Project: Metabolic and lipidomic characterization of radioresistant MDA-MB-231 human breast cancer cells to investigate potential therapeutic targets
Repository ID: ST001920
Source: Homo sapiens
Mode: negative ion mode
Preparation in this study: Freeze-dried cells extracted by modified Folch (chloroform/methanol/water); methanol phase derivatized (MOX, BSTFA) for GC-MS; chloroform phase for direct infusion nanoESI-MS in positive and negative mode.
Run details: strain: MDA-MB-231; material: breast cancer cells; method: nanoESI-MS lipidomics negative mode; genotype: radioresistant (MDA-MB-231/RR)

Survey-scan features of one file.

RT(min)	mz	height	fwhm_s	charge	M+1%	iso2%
0.56	633.0	3.7e3	5	-	-	-
0.56	600.3	3.6e3	7	1	59	-
0.56	561.3	6.4e3	6	-	-	-
0.56	748.8	4.8e3	2	-	-	-
0.56	834.3	3.8e3	10	-	-	-
0.56	591.5	3.2e3	4	-	-	-
0.56	1014.1	2.9e3	2	-	-	-
0.56	864.8	2.8e3	1	-	-	-
0.56	767.6	2.9e3	7	-	-	-
0.56	638.6	2.8e3	19	-	-	-
0.56	576.0	5.2e3	5	-	-	-
0.56	631.2	3.7e3	7	-	-	-
0.56	593.1	3.6e3	8	-	-	-
0.56	845.6	3.2e3	2	-	-	-
0.56	773.5	3.0e3	5	-	-	-
0.56	719.6	4.7e3	2	1	54	-
0.56	593.6	4.3e3	2	-	-	-
0.56	809.3	4.2e3	6	-	-	-
0.57	538.0	5.5e3	12	-	-	-
0.57	539.3	4.5e3	1	-	-	-
0.57	750.5	4.3e3	3	1	50	-
0.57	835.5	4.3e3	6	-	-	-
0.57	836.5	4.3e3	2	-	-	-
0.57	836.5	4.1e3	4	-	-	-
0.57	551.7	3.7e3	3	-	-	-
0.57	549.1	3.0e3	8	-	-	-
0.57	644.2	2.7e3	9	-	-	-
0.57	886.6	6.7e3	6	-	-	-
0.57	607.8	5.2e3	3	-	-	-
0.57	883.6	3.3e3	4	-	-	-
0.57	844.5	3.5e3	6	-	-	-
0.57	630.8	3.5e3	12	-	-	-
0.57	557.7	3.5e3	7	-	-	-
0.57	1066.3	3.3e3	7	-	-	-
0.57	590.6	3.2e3	1	-	-	-
0.57	583.7	4.8e3	3	-	-	-
0.57	600.0	4.5e3	15	-	-	-
0.57	607.5	3.2e3	1	-	-	-
0.57	610.7	6.1e3	4	-	-	-
0.57	567.1	5.9e3	4	-	-	-
0.57	615.1	4.2e3	3	-	-	-
0.57	1067.7	3.9e3	7	-	-	-
0.57	1038.2	3.6e3	4	-	-	-
0.57	1089.2	2.9e3	11	-	-	-
0.57	624.4	2.8e3	7	-	-	-
0.58	560.6	5.1e3	7	-	-	-
0.58	559.7	4.5e3	9	-	-	-
0.58	764.5	3.5e3	3	-	-	-
0.58	1039.7	3.0e3	1	-	-	-
0.58	641.1	2.7e3	6	-	-	-
0.58	589.1	4.0e3	11	-	-	-
0.58	606.4	3.8e3	2	-	-	-
0.58	745.5	3.2e3	6	-	-	-
0.58	511.0	4.2e3	12	-	-	-
0.58	630.4	3.0e3	3	-	-	-
0.58	847.5	2.9e3	1	-	-	-
0.58	587.2	6.5e3	1	1	61	-
0.58	831.5	3.3e3	19	-	-	-
0.58	864.6	3.3e3	5	-	-	-
0.58	744.5	3.0e3	5	-	-	-
0.59	609.8	6.2e3	2	-	-	-
0.59	618.3	4.0e3	1	1	65	-
0.59	591.2	3.9e3	13	-	-	-
0.59	611.7	5.1e3	3	-	-	-
0.59	606.4	4.6e3	2	-	-	-
0.59	551.1	4.4e3	11	-	-	-
0.59	598.4	3.7e3	6	-	-	-
0.59	759.9	6.5e3	1	-	-	-
0.59	538.3	4.4e3	3	-	-	-
0.59	632.2	4.1e3	7	-	-	-
0.59	746.5	2.7e3	6	-	-	-
0.59	784.1	4.1e3	9	-	-	-
0.59	540.4	3.3e3	1	-	-	-
0.59	581.5	3.2e3	1	-	-	-
0.59	536.0	6.8e3	12	-	-	-
0.59	606.6	5.0e3	11	-	-	-
0.59	819.5	5.0e3	11	1	51	-
0.59	597.7	4.4e3	3	-	-	-
0.59	719.6	4.3e3	5	1	36	-
0.59	837.6	3.9e3	2	-	-	-
0.59	810.3	3.8e3	13	-	-	-
0.59	634.2	3.8e3	8	-	-	-
0.59	634.2	3.7e3	7	-	-	-
0.59	630.9	3.2e3	2	-	-	-
0.59	833.0	2.9e3	14	-	-	-
0.59	550.8	2.7e3	1	-	-	-
0.60	608.2	6.4e3	14	-	-	-
0.60	774.7	4.0e3	6	-	-	-
0.60	766.5	3.7e3	7	-	-	-
0.60	1063.9	3.5e3	3	-	-	-
0.60	556.3	3.2e3	6	-	-	-
0.60	811.6	3.2e3	7	-	-	-
0.60	635.0	3.1e3	3	-	-	-
0.60	804.4	3.0e3	7	-	-	-
0.60	887.6	5.9e3	3	1	49	-
0.60	595.2	5.8e3	14	-	-	-
0.60	596.5	5.4e3	2	-	-	-
0.60	758.1	5.2e3	7	-	-	-
0.60	805.7	3.8e3	6	-	-	-
0.60	774.5	3.6e3	7	-	-	-
0.60	540.0	3.5e3	5	-	-	-
0.60	693.5	3.1e3	4	-	-	-
0.60	1059.4	2.9e3	8	-	-	-
0.60	578.0	6.4e3	8	-	-	-
0.60	580.3	4.8e3	5	-	-	-
0.60	557.1	4.2e3	7	-	-	-
0.60	883.5	3.6e3	9	-	-	-
0.60	596.8	3.2e3	7	-	-	-
0.60	624.0	3.0e3	8	-	-	-
0.60	558.4	5.3e3	3	-	-	-
0.60	618.1	4.7e3	5	-	-	-
0.60	832.1	4.0e3	14	-	-	-
0.60	1012.4	3.5e3	4	-	-	-
0.60	865.5	3.3e3	8	-	-	-
0.60	567.3	4.8e3	2	-	-	-
0.60	560.1	4.5e3	7	-	-	-
0.60	538.5	4.0e3	6	-	-	-
0.60	749.6	3.4e3	5	-	-	-
0.60	569.2	3.2e3	7	-	-	-
0.61	606.8	6.0e3	15	-	-	-
0.61	863.6	4.9e3	5	-	-	-
0.61	1040.4	4.2e3	4	-	-	-
0.61	1062.3	3.6e3	12	-	-	-
0.61	861.5	3.6e3	5	-	-	-
0.61	811.4	3.2e3	13	-	-	-
0.61	818.4	5.3e3	5	-	-	-
0.61	616.4	4.3e3	1	-	-	-
0.61	792.5	3.7e3	4	-	-	-
0.61	1014.5	3.3e3	10	-	-	-
0.61	838.4	2.8e3	5	-	-	-
0.61	561.0	6.9e3	5	-	-	-
0.61	806.5	5.1e3	13	-	-	-
0.61	593.3	4.5e3	8	-	-	-
0.61	834.5	4.3e3	9	-	-	-
0.61	1067.4	4.0e3	5	-	-	-
0.61	759.2	3.7e3	2	-	-	-
0.61	762.4	3.5e3	9	-	-	-
0.61	762.6	3.4e3	2	-	-	-
0.61	1039.6	3.1e3	5	-	-	-
0.61	1030.6	2.9e3	9	1	73	-
0.61	551.9	2.8e3	1	-	-	-
0.61	776.7	2.8e3	1	-	-	-
0.61	592.1	5.8e3	7	-	-	-
0.61	614.3	4.7e3	6	-	-	-
0.61	550.1	4.2e3	7	-	-	-
0.61	552.4	3.8e3	1	-	-	-
0.61	599.5	3.8e3	6	-	-	-
0.61	888.6	3.5e3	5	-	-	-
0.62	509.0	4.2e3	9	-	-	-
0.62	746.5	3.1e3	6	-	-	-
0.62	639.7	3.1e3	6	-	-	-
0.62	1069.6	2.9e3	5	-	-	-
0.62	784.1	4.4e3	7	-	-	-
0.62	750.6	3.8e3	9	-	-	-
0.62	1067.2	3.6e3	12	-	-	-
0.62	835.6	5.6e3	3	-	-	-
0.62	576.0	5.3e3	4	-	-	-
0.62	611.7	5.1e3	4	-	-	-
0.62	642.0	3.4e3	12	-	-	-
0.62	764.5	3.2e3	6	-	-	-
0.62	1059.0	2.8e3	4	-	-	-
0.62	785.1	6.3e3	5	-	-	-
0.62	593.3	4.8e3	4	-	-	-
0.62	781.7	3.3e3	4	-	-	-
0.62	775.7	3.2e3	5	-	-	-
0.62	864.7	3.0e3	4	-	-	-
0.62	1090.1	3.0e3	2	-	-	-
0.62	722.7	2.9e3	5	-	-	-
0.62	864.6	2.7e3	5	-	-	-
0.62	588.5	2.7e3	2	-	-	-
0.62	550.5	3.1e3	2	-	-	-
0.62	1041.2	3.1e3	5	-	-	-
0.62	831.2	3.1e3	5	-	-	-
0.62	812.3	2.9e3	2	-	-	-
0.63	808.2	6.0e3	6	-	-	-
0.63	540.1	3.3e3	7	-	-	-
0.63	865.5	3.0e3	7	-	-	-
0.63	778.5	2.8e3	4	-	-	-
0.63	639.3	2.8e3	4	-	-	-
0.63	590.2	5.9e3	5	-	-	-
0.63	552.1	4.1e3	14	-	-	-
0.63	587.7	4.0e3	2	-	-	-
0.63	630.5	3.7e3	10	-	-	-
0.63	533.7	2.9e3	3	-	-	-
0.63	1031.3	2.8e3	3	-	-	-
0.63	820.4	2.8e3	4	-	-	-
0.63	615.8	6.5e3	5	-	-	-
0.63	609.8	6.0e3	2	-	-	-
0.63	790.4	5.9e3	8	-	-	-
0.63	559.6	4.6e3	9	-	-	-
0.63	1056.7	3.0e3	4	-	-	-
0.63	511.4	2.9e3	1	-	-	-
0.63	581.7	2.8e3	2	-	-	-
0.63	773.8	2.7e3	3	-	-	-
0.63	832.8	2.7e3	1	-	-	-
0.63	580.2	4.9e3	3	-	-	-
0.63	614.2	4.0e3	2	-	-	-
0.63	812.4	3.0e3	1	-	-	-
0.63	887.6	5.8e3	3	-	-	-
0.63	808.6	5.2e3	8	-	-	-
